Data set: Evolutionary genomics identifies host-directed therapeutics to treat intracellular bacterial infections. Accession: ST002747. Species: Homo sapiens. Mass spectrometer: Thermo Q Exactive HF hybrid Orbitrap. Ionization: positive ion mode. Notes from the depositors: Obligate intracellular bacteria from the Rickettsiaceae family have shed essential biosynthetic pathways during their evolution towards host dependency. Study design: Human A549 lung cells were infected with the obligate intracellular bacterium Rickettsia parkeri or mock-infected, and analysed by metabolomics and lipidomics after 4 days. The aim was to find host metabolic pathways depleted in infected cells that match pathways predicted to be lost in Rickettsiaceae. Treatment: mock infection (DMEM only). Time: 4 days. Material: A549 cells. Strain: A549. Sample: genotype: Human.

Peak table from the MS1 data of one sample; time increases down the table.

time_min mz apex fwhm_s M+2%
9.70 345.1055 2.5e6 3 -
9.70 321.2207 1.8e6 3 -
9.70 243.1087 1.4e6 3 -
9.70 525.2742 8.0e5 3 -
9.70 277.1525 4.0e5 3 -
9.70 260.1681 3.8e5 3 -
9.70 472.0723 2.7e5 4 -
9.70 237.1268 2.5e5 2 -
9.71 630.5277 7.4e5 3 -
9.71 525.1072 6.4e5 3 -
9.71 787.1570 6.2e5 3 -
9.71 630.1276 9.7e5 3 -
9.71 401.2362 7.5e5 3 -
9.71 629.7271 7.0e5 3 -
9.71 787.4070 5.2e5 3 -
9.72 114.0662 2.6e6 10 -
9.72 630.3281 1.1e6 3 -
9.72 629.9271 1.1e6 3 -
9.72 314.6683 1.0e6 3 -
9.72 304.1865 6.7e5 3 -
9.72 248.0877 6.4e5 2 -
9.72 359.1922 5.8e5 3 -
9.72 250.0934 4.7e5 3 -
9.72 374.1291 4.1e5 2 -
9.72 298.0966 3.4e5 4 -
9.72 626.3553 3.3e5 2 -
9.72 194.1027 3.1e5 3 -
9.72 786.9060 2.9e5 3 -
9.72 525.7749 2.8e5 4 -
9.72 568.9070 2.7e5 4 -
9.73 248.6656 1.0e6 3 -
9.73 288.6787 8.4e5 3 -
9.73 651.2452 5.0e5 3 -
9.73 375.1985 4.3e5 5 -
9.73 454.1551 4.2e5 2 -
9.73 322.1244 4.1e5 3 -
9.73 446.2358 3.7e5 3 -
9.73 524.9402 3.7e5 4 -
9.73 194.0324 3.6e5 8 -
9.73 572.3230 3.4e5 5 -
9.73 271.6865 3.1e5 3 -
9.73 634.2182 2.9e5 2 -
9.73 292.1024 2.8e5 3 -
9.73 596.5688 2.6e5 2 -
9.73 290.1714 2.6e5 2 -
9.73 274.0919 2.5e5 3 -
9.74 370.7298 6.7e5 3 -
9.74 321.7059 5.9e5 3 -
9.74 213.0463 2.7e5 9 -
9.74 406.2482 1.7e6 3 -
9.74 214.1011 7.5e5 22 -
9.74 747.0592 3.1e5 3 -
9.74 624.3213 2.8e5 3 -
9.74 624.7206 2.6e5 3 -
9.75 284.1351 2.7e6 3 -
9.75 213.0982 1.0e6 3 -
9.75 531.2996 8.1e5 3 -
9.75 184.1198 6.8e5 5 -
9.75 184.7769 4.1e5 4 -
9.75 183.3734 3.9e5 5 -
9.75 646.8310 3.0e5 3 -
9.76 77.0390 5.3e5 8 -
9.76 105.0447 2.5e5 12 -
9.76 136.0618 2.7e6 4 -
9.76 332.5617 2.2e6 2 -
9.76 73.7892 1.1e6 3 -
9.76 73.7905 6.0e5 3 -
9.76 166.0261 4.9e5 3 -
9.76 875.4434 4.8e5 3 -
9.76 820.4040 4.0e5 6 -
9.76 166.0306 3.4e5 3 -
9.76 382.7184 2.5e5 3 -
9.77 184.0808 2.2e6 4 -
9.77 432.2198 1.5e6 3 -
9.77 349.7314 9.3e5 3 -
9.77 185.0705 8.4e5 21 -
9.77 184.0857 8.4e5 22 -
9.77 393.1614 7.7e5 2 -
9.77 516.2593 7.6e5 2 -
9.77 762.0929 7.5e5 3 -
9.77 184.0267 6.9e5 3 -
9.77 442.7635 6.4e5 3 -
9.77 675.9417 5.6e5 3 -
9.77 347.1923 4.9e5 3 -
9.77 184.1166 4.7e5 2 -
9.77 686.0977 4.5e5 3 -
9.77 676.3423 3.9e5 3 -
9.77 747.3923 3.8e5 3 -
9.77 647.3726 3.2e5 2 -
9.77 624.5213 3.0e5 4 -
9.77 537.3277 2.9e5 1 -
9.77 520.4349 2.6e5 4 -
9.77 624.9206 2.6e5 3 -
9.78 93.0738 1.3e6 8 -
9.78 680.3411 1.0e6 3 -
9.78 514.6059 7.3e5 3 -
9.78 303.1773 6.6e5 3 -
9.78 676.1411 5.1e5 3 -
9.78 395.1091 3.1e5 6 -
9.78 339.0791 2.5e5 2 -
9.79 285.1191 1.1e6 4 -
9.79 214.1052 3.0e5 17 -
9.79 184.0927 2.9e5 8 -
9.79 841.4219 2.8e5 2 -
9.80 673.3390 2.3e6 3 -
9.80 673.1385 2.2e6 3 -
9.80 672.9382 1.9e6 2 -
9.80 243.1087 1.8e6 3 -
9.80 673.5395 1.6e6 3 -
9.80 305.1817 1.1e6 3 -
9.80 673.7398 8.4e5 4 -
9.80 756.0679 4.6e5 3 -
9.80 251.1663 4.4e5 4 -
9.81 401.0606 1.6e6 2 -
9.81 277.1393 1.3e6 3 -
9.81 418.2609 8.6e5 3 -
9.81 270.1194 6.9e5 6 -
9.81 122.0812 6.9e5 9 -
9.81 522.9393 6.4e5 2 -
9.81 207.0053 3.9e5 5 -
9.81 222.6556 3.4e5 6 -
9.81 184.0287 3.8e5 5 -
9.82 692.8935 4.2e5 3 -
9.83 262.1509 2.7e6 4 -
9.83 715.8597 2.6e6 3 -
9.83 225.0157 1.8e6 4 -
9.83 275.1712 1.5e6 3 -
9.83 243.0263 1.4e6 5 -
9.83 127.0390 1.4e6 4 -
9.83 283.0188 6.6e5 5 -
9.83 462.2645 6.1e5 2 -
9.83 444.1029 6.1e5 5 -
9.83 307.7027 5.6e5 3 -
9.84 289.1617 1.5e6 3 -
9.84 220.0814 8.8e5 7 -
9.84 215.6478 4.5e5 3 -
9.84 474.9203 4.1e5 2 -
9.84 342.1406 3.1e5 3 -
9.85 399.2406 1.3e6 3 -
9.85 489.1145 1.2e6 3 -
9.85 206.1267 1.1e6 3 -
9.85 503.7561 6.5e5 2 -
9.85 613.9937 3.2e5 3 -
9.85 412.2487 3.2e5 3 -
9.85 331.1794 3.0e5 2 -
9.85 263.1543 3.0e5 4 -
9.85 450.2560 2.6e5 4 -
9.85 488.2827 2.5e5 3 -
9.86 373.5439 2.0e6 3 -
9.86 309.1822 1.2e6 3 -
9.86 463.2698 9.3e5 2 -
9.86 310.0085 5.0e5 3 -
9.86 411.2461 4.1e5 3 -
9.86 582.0610 2.9e5 3 -
9.86 361.1827 6.4e5 3 -
9.86 179.0483 4.6e5 12 -
9.87 261.1556 1.1e6 6 -
9.87 283.1638 1.1e6 3 -
9.87 532.1871 5.1e5 2 -
9.87 427.7512 4.3e5 3 -
9.87 333.1769 3.2e5 5 -
9.87 356.0756 3.0e5 3 -
9.87 214.1456 2.8e5 8 -
9.87 372.7398 2.7e5 3 -
9.88 290.1457 1.9e6 4 -
9.88 184.1179 3.5e5 9 -
9.88 249.1759 3.0e5 3 -
9.88 285.5033 2.6e5 3 -
9.89 100.0757 2.1e6 3 -
9.89 271.1035 1.2e6 3 -
9.89 324.0590 8.3e5 6 -
9.89 708.2556 2.8e5 6 -
9.89 420.2527 2.0e6 3 -
9.89 615.1546 1.4e6 3 -
9.89 392.5510 1.3e6 3 -
9.89 706.0655 1.3e6 5 -
9.89 630.0706 6.8e5 5 -
9.89 458.7229 4.7e5 3 -
9.89 422.0359 3.7e5 4 -
9.90 795.6623 5.6e5 3 -
9.90 603.3715 2.8e5 3 -
9.91 144.0655 1.7e6 3 -
9.91 96.0444 9.4e5 3 -
9.91 168.0655 9.0e5 3 -
9.91 67.5641 6.5e5 3 -
9.91 795.9118 5.4e5 3 -
9.91 264.6789 4.8e5 3 -
9.91 67.5652 3.6e5 3 -
9.91 201.6446 3.3e5 4 -
9.91 795.4121 3.3e5 4 -
9.91 98.0600 3.2e5 4 -
9.91 445.5894 3.1e5 3 -
9.91 262.1397 1.6e6 8 -
9.91 436.7382 1.1e6 3 -
9.91 311.6744 8.0e5 3 -
9.91 126.0549 6.0e5 3 -
9.91 69.4559 3.1e5 3 -
9.91 707.0692 2.8e5 5 -
9.91 152.0195 2.6e5 3 -
9.91 198.1764 2.6e5 111 -
